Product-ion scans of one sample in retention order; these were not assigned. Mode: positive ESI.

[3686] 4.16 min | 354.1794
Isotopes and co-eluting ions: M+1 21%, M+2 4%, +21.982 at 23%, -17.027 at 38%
59.0620[8], 60.0468[15], 74.0593[23], 91.8945[8], 97.0326[8], 98.0625[15], 99.0559[8], 110.0584[8], 115.0921[8], 116.0711[100]
120.0827[76], 126.0646[8], 132.0787[8], 143.0881[41], 145.0736[8], 148.9261[8], 150.0516[8], 161.0967[88], 164.1163[8], 166.0919[38]
171.0788[15], 186.0907[8], 189.1012[15], 190.0919[8], 198.9807[8], 199.8718[8], 199.9890[8], 203.1015[8], 221.1382[15], 231.1253[8]
233.0972[8], 236.1065[8], 249.1190[8], 285.8999[23], 313.0765[15], 340.9234[15]

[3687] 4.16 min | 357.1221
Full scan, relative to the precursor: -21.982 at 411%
53.0815[50], 73.0721[50], 74.0581[50], 84.0920[50], 98.9804[100], 116.0636[50], 125.0646[50], 143.0847[50], 152.0517[50], 168.9750[50]
180.0328[50], 185.0339[50], 187.0447[50], 192.1748[50], 202.9753[100], 209.9988[50], 214.9562[50], 231.9850[43], 233.1573[43], 238.0107[43]
238.8287[43], 241.1343[43], 242.9819[43], 256.0226[50], 256.9701[100], 257.9759[50], 267.0678[50], 271.1994[43], 279.1747[50], 298.0382[50]
304.8311[50], 312.9621[50], 314.9617[50], 316.9152[50], 339.1068[50], 348.1885[50]

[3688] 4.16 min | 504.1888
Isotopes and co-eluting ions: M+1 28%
168.0155[20], 174.1345[20], 251.0770[20], 292.0132[20], 304.9169[20], 326.1280[20], 354.3255[17], 356.1612[17], 357.1166[20], 362.0521[20]
372.0301[17], 373.0799[20], 378.0476[17], 380.9935[17], 381.4079[17], 381.9542[17], 386.7815[17], 386.9998[17], 388.0345[17], 389.7473[17]
389.9471[17], 391.1107[17], 391.2330[17], 392.7940[17], 393.7890[17], 394.2242[17], 394.4614[17], 402.0816[20], 403.1052[20], 413.0214[20]
429.7502[20], 430.3622[20], 442.1297[20], 476.5787[20], 498.6075[20], 504.1901[100]

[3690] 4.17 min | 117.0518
42.0342[5], 43.0314[29], 44.9807[12], 46.9991[17], 49.0019[6], 52.0118[5], 54.0339[23], 54.9854[5], 57.0585[5], 58.0672[12]
58.9713[5], 60.0043[5], 60.8861[6], 62.0075[6], 63.9582[5], 64.8990[5], 66.0555[5], 71.0299[6], 72.9760[5], 73.0829[5]
73.9989[17], 75.9740[5], 78.9286[5], 83.9258[5], 84.9953[6], 85.9372[6], 86.0597[5], 86.9263[5], 87.8749[5], 89.0208[29]
90.0487[12], 91.0584[5], 101.0209[6], 102.0292[100], 106.1469[6], 117.0528[12]

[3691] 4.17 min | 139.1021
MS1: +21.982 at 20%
40.0198[3], 40.9974[3], 42.0324[3], 46.0559[3], 52.0189[4], 53.0375[4], 54.0360[24], 55.0604[3], 55.8926[3], 56.9652[79]
57.9131[3], 60.0348[3], 62.0396[3], 66.0098[4], 67.0380[4], 68.0509[4], 69.0458[4], 70.0620[3], 73.0577[3], 73.9711[3]
74.1004[3], 76.8893[3], 77.0397[3], 81.0464[100], 82.8670[3], 85.9385[4], 89.0208[3], 93.0459[3], 93.9768[3], 95.0233[4]
97.9929[3], 99.1244[3], 102.0306[4], 111.9358[4], 120.9451[4], 122.0745[7]

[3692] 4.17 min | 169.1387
40.9165[11], 54.0349[13], 55.0135[13], 56.9652[13], 57.0713[27], 68.0556[11], 71.0619[27], 78.0334[13], 81.0464[40], 84.0456[13]
96.0494[100], 98.0541[27], 106.0557[13], 106.8764[11], 108.1032[11], 109.0448[11], 110.0657[13], 112.9073[11], 114.0571[13], 115.0061[11]
117.0361[11], 120.0812[13], 121.0889[11], 122.0822[11], 122.8708[11], 123.0593[13], 124.9388[11], 126.8405[11], 128.1401[11], 132.0496[11]
133.9458[11], 134.0549[13], 135.9195[13], 151.0534[13], 152.0742[27], 169.1376[13]

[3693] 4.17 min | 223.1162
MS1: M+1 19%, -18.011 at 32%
42.0342[7], 59.0610[20], 77.0422[7], 84.0456[4], 91.0571[42], 95.0507[33], 98.9776[35], 99.9812[7], 103.0567[4], 107.0523[18]
118.0676[4], 119.0516[75], 121.0719[4], 123.0469[73], 136.0801[100], 139.0603[4], 147.0472[23], 160.0833[5], 165.0556[15], 177.1068[7]

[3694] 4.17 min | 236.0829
40.0660[16], 56.9556[16], 59.0523[16], 66.0178[16], 70.0561[16], 72.0414[16], 79.0573[16], 82.0134[33], 84.0456[16], 84.9344[16]
86.1001[33], 91.0571[33], 95.0493[16], 99.0587[33], 99.9756[16], 107.0581[16], 108.0711[33], 110.0893[16], 112.0533[16], 112.9267[16]
119.0485[49], 123.0453[65], 124.0638[33], 126.0125[16], 136.0818[100], 145.0820[16], 147.0472[16], 154.0738[49], 160.0762[16], 165.0629[33]
176.1170[16], 177.1087[33], 187.8066[16], 190.1694[16], 219.8359[16], 230.0198[16]

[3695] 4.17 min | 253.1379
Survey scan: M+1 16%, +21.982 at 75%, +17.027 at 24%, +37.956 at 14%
45.0353[25], 47.0242[25], 56.9673[100], 70.0667[25], 77.8969[25], 84.9616[25], 89.0659[25], 91.9565[25], 93.0445[25], 95.8993[25]
96.0838[25], 99.0559[25], 107.9236[25], 122.0294[25], 124.0482[75], 125.0535[25], 135.0950[25], 140.0382[50], 142.0711[25], 143.0662[50]
146.0451[25], 147.9398[25], 152.0188[25], 153.0445[25], 161.0610[25], 161.8038[25], 163.0522[25], 165.9850[25], 170.0509[50], 171.0585[50]
179.1005[25], 180.0950[25], 188.0763[25], 192.9138[25], 235.1723[25], 236.0805[25]

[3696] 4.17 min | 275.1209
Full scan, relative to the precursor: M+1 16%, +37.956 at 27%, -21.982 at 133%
79.0485[15], 85.0678[15], 86.1001[31], 98.9762[100], 99.9826[15], 102.9668[31], 120.0673[15], 125.0755[15], 132.1110[15], 137.8911[15]
151.0085[15], 155.0330[15], 157.0237[31], 174.0417[15], 174.8696[15], 181.9935[15], 189.0335[13], 190.8444[13], 191.1183[13], 192.0656[13]
195.0709[13], 197.2162[13], 198.8617[13], 199.2087[13], 201.1394[13], 201.9234[13], 203.0593[13], 206.9792[13], 209.1219[13], 214.1019[15]
214.9664[15], 215.1004[31], 217.1085[31], 256.9746[31], 257.8720[15], 275.1201[46]

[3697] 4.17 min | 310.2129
57.0713[100], 60.0566[50], 88.0212[25], 98.9776[25], 116.0514[25], 122.0760[25], 124.0576[25], 134.0565[25], 136.0637[25], 142.0477[25]
152.0742[50], 155.0347[25], 170.0582[50], 171.0658[25], 173.0753[25], 180.0704[75], 181.0524[25], 188.0667[25], 190.0744[25], 194.1181[25]
196.9065[25], 198.0836[75], 209.1158[25], 214.1019[25], 223.9790[25], 236.1367[50], 238.7440[25], 246.0210[25], 250.0781[25], 254.1595[25]
264.1955[25], 274.8917[25], 278.1635[25], 286.0329[25], 292.2077[25], 310.2159[75]

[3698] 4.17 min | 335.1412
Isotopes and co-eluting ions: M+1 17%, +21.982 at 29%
56.9652[10], 67.9860[7], 70.0584[3], 82.0007[3], 83.9786[3], 86.0975[3], 90.0594[3], 101.0619[3], 108.0200[3], 132.1077[3]
134.1460[3], 137.9208[3], 147.0165[10], 160.0531[7], 160.9932[3], 163.1204[3], 170.0545[7], 172.0101[3], 174.0306[7], 176.0424[20]
177.0769[3], 180.0120[3], 186.0274[26], 188.9118[3], 190.0241[3], 196.0496[3], 204.0398[100], 222.0523[14], 238.1841[3], 247.0912[3]
260.0431[3], 273.0865[3], 304.9365[3], 308.1895[3], 317.1253[7], 335.1459[7]

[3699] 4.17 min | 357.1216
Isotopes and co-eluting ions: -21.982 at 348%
64.8990[20], 73.0493[20], 98.9748[20], 120.0858[20], 153.1802[20], 161.8592[20], 170.9115[20], 173.0161[20], 176.0387[20], 184.0011[40]
186.0254[20], 190.0202[40], 192.8455[20], 203.9997[20], 208.9471[20], 214.9397[20], 215.9091[20], 221.9539[20], 232.9084[20], 240.9968[60]
244.0411[20], 254.0161[20], 254.9128[20], 256.0270[40], 256.9768[40], 257.9848[20], 259.0310[17], 259.8754[17], 260.2720[17], 266.0582[20]
267.0724[20], 296.9570[20], 298.0648[20], 316.0650[20], 316.1675[20], 357.1245[100]

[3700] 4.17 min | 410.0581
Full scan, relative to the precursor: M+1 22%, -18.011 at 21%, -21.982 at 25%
59.0653[4], 78.9249[4], 86.0975[4], 104.0348[4], 120.0843[4], 127.1018[4], 132.1077[4], 149.0273[4], 158.9969[4], 170.9997[4]
174.0417[4], 175.2080[4], 176.0405[4], 191.9975[9], 194.0378[4], 198.9707[9], 204.0438[13], 214.9603[17], 220.8018[4], 225.1351[4]
230.0795[9], 236.9386[4], 237.8632[4], 238.0041[9], 252.0555[17], 256.9858[9], 279.0548[4], 308.9523[4], 319.9772[4], 325.0121[9]
328.0545[100], 329.6805[4], 341.7724[4], 346.0623[9], 349.6848[4], 410.0563[9]

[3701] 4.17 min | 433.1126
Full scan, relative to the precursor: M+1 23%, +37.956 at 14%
100.9305[31], 133.0868[31], 157.1875[16], 167.0659[16], 177.1480[16], 195.0807[16], 204.0519[16], 212.8288[16], 214.9582[31], 225.9963[16]
228.9532[16], 244.0279[63], 252.0600[31], 268.0309[16], 286.0353[47], 299.0021[16], 301.9816[16], 302.1525[16], 311.9113[16], 313.0540[16]
315.0639[16], 315.9276[16], 320.0225[16], 328.0494[63], 332.0425[16], 335.0661[16], 341.0479[31], 342.0375[16], 360.1559[16], 361.0339[16]
363.4492[16], 369.0866[16], 373.0825[16], 392.1063[31], 417.1788[16], 433.1129[100]

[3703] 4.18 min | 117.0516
41.0316[6], 41.9859[6], 43.0305[21], 44.9825[7], 46.0568[6], 46.9972[14], 48.9979[14], 50.0373[6], 53.0795[6], 54.0349[36]
54.9895[7], 56.0534[6], 56.9344[6], 58.0694[6], 58.9843[7], 59.9151[6], 61.9755[6], 62.9373[6], 64.0965[6], 66.9345[6]
70.8925[6], 71.9532[6], 72.9868[6], 73.9977[21], 77.9825[6], 85.0030[7], 85.8890[6], 88.0818[6], 89.0181[100], 90.0527[7]
93.0242[6], 94.0613[6], 94.9890[7], 100.1161[6], 102.0292[97], 117.0543[21]

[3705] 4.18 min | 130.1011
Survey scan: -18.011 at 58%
43.0563[6], 70.0655[100]

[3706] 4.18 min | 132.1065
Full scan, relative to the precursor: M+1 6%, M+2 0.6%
41.0397[36], 43.0554[71], 44.0514[100], 86.1001[29]

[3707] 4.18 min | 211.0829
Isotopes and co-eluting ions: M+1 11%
43.0526[20], 44.0496[40], 54.9760[10], 56.9662[100], 68.9652[10], 69.0726[10], 71.9508[20], 80.0450[10], 81.0060[10], 82.9797[10]
83.9799[10], 86.0975[78], 95.0644[20], 98.9790[10], 100.9941[30], 108.0127[30], 109.9935[10], 120.0458[10], 122.0341[20], 124.0482[20]
126.0282[10], 138.9642[10], 139.8836[9], 140.0398[20], 141.0478[9], 142.0494[10], 146.1827[9], 146.9875[9], 148.0475[10], 148.9466[9]
150.0946[9], 150.9860[9], 152.0725[9], 156.1988[9], 162.0023[9], 184.0907[20]

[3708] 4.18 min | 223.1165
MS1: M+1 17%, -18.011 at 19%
42.0369[9], 59.0620[14], 77.0397[6], 91.0557[69], 95.0521[31], 98.9776[34], 99.9826[7], 103.0552[7], 107.0494[21], 119.0516[69]
121.0642[4], 123.0453[68], 136.0785[100], 147.0455[18], 149.0273[4], 165.0629[16], 177.1068[7]

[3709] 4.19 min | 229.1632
59.0642[6], 70.0667[100], 86.0975[12], 87.9065[6], 91.0544[6], 98.9762[9], 116.0772[9], 119.0516[9], 120.0873[9], 123.0484[9]
136.0785[14], 146.9245[6], 183.0948[9]

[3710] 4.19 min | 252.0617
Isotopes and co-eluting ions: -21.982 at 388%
56.9662[97], 70.0678[19], 72.9628[9], 82.0299[9], 83.9761[9], 84.0830[9], 84.9616[9], 99.0559[14], 108.0185[14], 110.0775[9]
122.0325[19], 124.0497[32], 128.9862[9], 136.0621[5], 137.0721[9], 138.0991[9], 138.9825[5], 140.0398[24], 142.0628[9], 145.0837[5]
152.0378[9], 153.0671[5], 155.1240[5], 158.0591[5], 159.0129[5], 161.0752[9], 162.0738[9], 163.9705[14], 165.0863[5], 170.0527[100]
171.0346[5], 172.0617[5], 179.0855[5], 188.0647[14], 189.0837[9], 190.0667[19]

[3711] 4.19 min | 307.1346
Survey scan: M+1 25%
56.9683[4], 81.0477[4], 122.0745[100], 144.0513[44], 158.0909[4], 164.0857[89], 175.0425[7], 214.9582[4], 225.0150[12]

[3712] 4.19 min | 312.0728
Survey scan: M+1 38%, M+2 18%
56.9630[5], 98.9762[14], 121.0642[5], 122.0729[19], 124.0435[14], 140.0432[10], 144.0496[14], 146.8445[5], 150.0515[5], 153.0324[5]
154.0581[5], 154.9332[5], 158.0326[5], 164.0857[19], 165.1351[5], 170.0527[100], 180.9636[5], 182.9883[5], 188.0667[14], 198.9806[55]
201.8675[4], 205.9110[4], 206.0280[4], 211.0693[5], 212.0709[5], 216.1012[5], 216.9905[5], 220.1340[5], 230.0923[5], 232.0962[5]
241.1670[5], 252.0511[5], 258.9225[5], 266.1889[5], 270.0526[5], 270.9957[5]

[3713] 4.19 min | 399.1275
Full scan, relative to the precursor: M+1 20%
56.0513[9], 57.0702[9], 59.0620[17], 65.9139[9], 70.0643[9], 98.9762[17], 124.0435[9], 156.9603[9], 172.9532[9], 198.9826[9]
209.0365[9], 209.8643[9], 228.0503[9], 241.0011[9], 250.0981[17], 256.9723[34], 258.0458[7], 267.0746[9], 268.0194[9], 270.0457[9]
273.0725[9], 275.8431[9], 280.1170[7], 284.1346[9], 284.8315[17], 286.0401[43], 287.2464[7], 288.0544[9], 313.9175[9], 317.1729[9]
339.0731[9], 340.9389[9], 358.0600[17], 381.1224[9], 382.2563[9], 399.1252[100]

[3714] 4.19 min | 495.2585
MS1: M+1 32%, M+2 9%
59.0610[7], 115.0890[3], 120.0827[22], 146.0689[3], 158.0962[7], 159.0926[3], 175.1206[10], 190.1035[7], 220.8122[3], 226.1062[3]
227.0878[3], 229.1659[3], 256.9836[7], 263.1503[3], 286.0424[3], 295.9166[3], 304.0953[3], 305.1795[14], 314.0395[3], 321.1347[3]
322.2387[3], 329.1117[7], 346.1564[3], 348.0259[3], 374.2208[3], 390.3994[3], 391.0829[3], 392.9388[3], 399.1140[3], 399.3190[3]
417.1358[7], 426.2698[3], 433.1216[10], 435.1040[3], 477.2354[7], 495.2552[100]

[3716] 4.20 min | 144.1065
41.9559[9], 43.0212[11], 43.9535[11], 56.0587[11], 57.0606[11], 58.9800[22], 60.0468[9], 63.8885[9], 68.9699[9], 71.0618[9]
74.0617[22], 75.9446[33], 78.0632[9], 79.0585[9], 81.0730[11], 81.9905[9], 84.0830[100], 85.0924[11], 88.0528[9], 90.0434[11]
93.8991[11], 94.0722[9], 94.9260[9], 95.0644[9], 97.1032[9], 98.0986[22], 100.9983[9], 102.0575[44], 102.9739[33], 108.0521[9]
110.9181[9], 111.0720[9], 113.0342[11], 115.0634[11], 117.0619[11], 144.1069[44]

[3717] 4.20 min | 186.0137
41.0388[10], 44.9420[8], 46.9452[8], 47.0589[8], 47.9753[8], 51.9065[8], 56.9673[39], 58.9800[19], 67.0276[10], 68.0509[82]
70.0655[10], 72.9604[10], 79.9670[10], 81.0376[10], 84.0482[100], 84.9978[85], 86.0636[19], 96.0480[49], 98.0611[19], 98.9649[10]
102.0163[10], 103.0081[49], 103.9732[29], 106.0600[10], 113.0059[29], 114.0571[79], 124.0090[10], 130.0578[10], 139.9949[10], 141.8752[10]
142.0426[10], 143.0729[10], 157.0641[10], 168.0573[10], 179.9271[10], 186.0139[10]

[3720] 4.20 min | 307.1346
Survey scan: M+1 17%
81.0489[4], 98.9789[6], 122.0729[100], 144.0529[66], 158.0891[4], 164.0856[89], 225.0128[7]

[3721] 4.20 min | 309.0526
59.0599[80], 72.0462[8], 80.0475[8], 120.0811[8], 122.0744[100], 123.0796[8], 124.0779[8], 130.0434[8], 132.8291[8], 144.0496[24]
146.0570[8], 164.0838[61], 165.0935[8], 170.0710[16], 172.1188[8], 178.0375[8], 182.9997[24], 188.9832[8], 194.8275[8], 201.0197[8]
203.0433[7], 204.0538[8], 211.0059[8], 221.7822[7], 221.9936[7], 223.2644[7], 223.9789[8], 224.2714[7], 224.9896[7], 226.9649[8]
245.0278[16], 247.1928[8], 249.0812[8], 265.2221[8], 283.0884[8], 286.7987[8]

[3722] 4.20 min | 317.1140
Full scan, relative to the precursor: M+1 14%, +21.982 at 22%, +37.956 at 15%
85.9932[12], 98.9761[100], 99.8660[12], 113.9880[47], 123.9370[12], 142.0192[12], 146.0451[24], 147.0932[36], 155.0452[12], 158.0220[47]
170.0545[12], 175.1280[12], 182.9978[12], 186.0139[47], 193.9908[12], 198.0282[12], 200.0665[12], 200.9520[12], 204.0277[36], 207.9934[12]
209.9885[10], 211.9563[10], 212.9805[12], 214.9623[36], 220.0589[10], 221.8848[10], 222.0229[10], 226.9670[12], 227.2296[10], 228.8999[10]
245.0916[24], 255.1754[12], 256.9745[73], 264.0904[12], 270.9632[12], 274.9521[12]

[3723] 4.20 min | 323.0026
59.8901[3], 80.0286[3], 98.9761[50], 101.9837[3], 104.9917[3], 108.9641[3], 135.0068[3], 145.1734[3], 151.1069[3], 175.9976[3]
176.9422[3], 178.0282[3], 180.0666[3], 186.0158[3], 190.0163[3], 204.0217[3], 205.0447[3], 206.9812[3], 223.0502[3], 240.9967[100]
256.9677[3], 259.0016[6], 282.0254[3], 287.1725[3]

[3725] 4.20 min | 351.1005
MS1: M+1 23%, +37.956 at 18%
86.0962[20], 98.9733[40], 113.9955[20], 120.0519[20], 142.0577[20], 154.1732[20], 158.0220[40], 172.0137[20], 176.0106[20], 186.0139[100]
189.0180[20], 195.0787[40], 199.1095[20], 204.0358[60], 209.9844[20], 214.9458[20], 217.9811[20], 218.9533[20], 222.0418[20], 224.0126[20]
226.9607[20], 228.0248[20], 230.0751[20], 231.0653[20], 245.0630[20], 248.8905[17], 249.7626[17], 252.0042[40], 256.1731[20], 256.9632[100]
259.1328[20], 260.9617[20], 270.1819[40], 274.9801[20], 279.0618[20], 290.1476[20]

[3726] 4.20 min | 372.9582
72.0808[25], 98.9761[25], 103.0181[25], 129.0596[25], 184.9554[25], 190.1345[25], 194.0436[25], 198.9806[50], 199.9869[25], 214.9643[75]
218.9533[50], 225.9963[50], 228.9042[25], 231.0739[21], 242.0516[25], 244.0300[100], 250.8899[21], 253.1969[21], 256.0134[21], 256.9723[50]
257.7975[21], 258.7980[21], 260.2946[21], 270.0086[25], 270.9262[25], 272.0006[25], 272.2000[25], 273.9394[25], 274.9662[25], 283.0317[25]
285.0616[25], 301.0468[50], 311.0456[25], 312.9321[50], 328.0341[25], 332.0450[50]

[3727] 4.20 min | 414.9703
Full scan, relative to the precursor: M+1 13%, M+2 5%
86.1001[12], 98.9761[12], 116.0771[6], 157.1082[6], 169.1266[6], 185.0988[18], 211.1529[6], 214.9581[12], 228.0609[6], 231.1743[6]
243.0409[6], 243.9993[6], 245.0300[18], 252.0287[6], 256.9700[100], 263.9899[6], 270.0594[12], 274.9871[12], 283.0341[12], 283.9474[6]
284.9809[5], 285.7905[5], 286.0329[5], 289.0594[6], 298.1764[12], 301.0346[6], 312.0800[6], 314.0818[6], 324.8702[6], 327.0752[6]
333.0497[6], 339.9250[6], 343.0856[12], 351.0579[6], 355.0744[12], 357.1244[12]

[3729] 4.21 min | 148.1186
40.0340[17], 40.9543[17], 43.0563[20], 44.0487[20], 45.0373[60], 46.0721[17], 50.9341[17], 56.9058[17], 57.9345[17], 58.0726[40]
60.0817[100], 64.9307[40], 66.0430[17], 79.9332[20], 83.0156[17], 84.0547[17], 84.9073[17], 85.0887[20], 86.1002[40], 86.9303[17]
89.0461[40], 90.0408[17], 93.0527[17], 93.9455[17], 99.9110[17], 102.0534[20], 104.1138[20], 106.9724[20], 113.1031[17], 114.8661[17]
118.1349[17], 120.0859[17], 122.9254[17], 127.9255[17], 130.1141[20], 148.1161[40]

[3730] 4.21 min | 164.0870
50.9973[43], 52.9987[43], 54.0236[43], 54.9281[43], 55.0688[43], 55.9441[43], 56.8995[43], 57.0809[43], 57.8950[43], 61.0299[43]
64.8979[43], 78.9561[50], 82.0185[100], 103.9117[43], 104.0865[43], 107.8945[50], 108.9657[43], 109.0816[50], 111.0544[43], 112.1248[43]
114.0092[43], 114.1518[43], 117.0879[43], 117.9960[43], 119.0363[50], 126.8707[43], 127.0797[43], 128.8938[43], 130.0179[43], 131.0777[43]
134.0598[43], 134.8763[43], 135.0461[43], 136.0180[43], 138.0299[43], 139.9169[43]

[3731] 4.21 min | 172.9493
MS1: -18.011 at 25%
40.0447[10], 40.9641[10], 42.9743[10], 44.0534[12], 45.0486[10], 47.0348[10], 47.9413[10], 50.0413[10], 53.9906[10], 58.0705[12]
59.0502[12], 69.0739[12], 72.0677[12], 83.0502[12], 86.0989[100], 94.8823[12], 95.9173[12], 101.0775[10], 110.9478[12], 112.9238[58]
114.9218[10], 115.9214[10], 116.9267[10], 118.0616[12], 125.0882[10], 129.0997[10], 130.9377[12], 134.9939[10], 136.0606[10], 141.0229[10]
143.9586[10], 145.0906[10], 148.0169[10], 150.8377[10], 151.8093[10], 153.9344[10]

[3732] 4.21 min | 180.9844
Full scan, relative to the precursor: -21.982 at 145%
54.9864[8], 98.9790[100]

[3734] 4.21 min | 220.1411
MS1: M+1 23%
45.0344[8], 60.0861[8], 70.0303[8], 86.0976[25], 87.0968[8], 88.0410[8], 89.0355[100], 90.0555[8], 91.0585[8], 95.0535[8]
98.0292[16], 98.9776[16], 105.0739[16], 112.0132[8], 112.1173[8], 113.0628[8], 115.0575[70], 116.9100[8], 117.0772[25], 124.0812[8]
130.0692[8], 132.0853[8], 133.0707[62], 136.1130[8], 143.0529[8], 145.0788[8], 153.0342[7], 154.9404[8], 156.0146[7], 157.0837[8]
158.0910[7], 160.0994[7], 165.9435[8], 170.0529[8], 177.1444[33], 202.1154[8]

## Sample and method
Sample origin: Homo sapiens
MS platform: ABI Sciex 6600 TripleTOF
Material: breast cancer cells
Strain: MCF-7
Genotype: wild type
This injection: chromatography: Reversed phase; ACQUITY UPLC BEH Amide (100 x 2.1mm,1.7um)
Project: Untargeted metabolomic profile in control and YEATS4 knockdown MCF-7 cells
Accession: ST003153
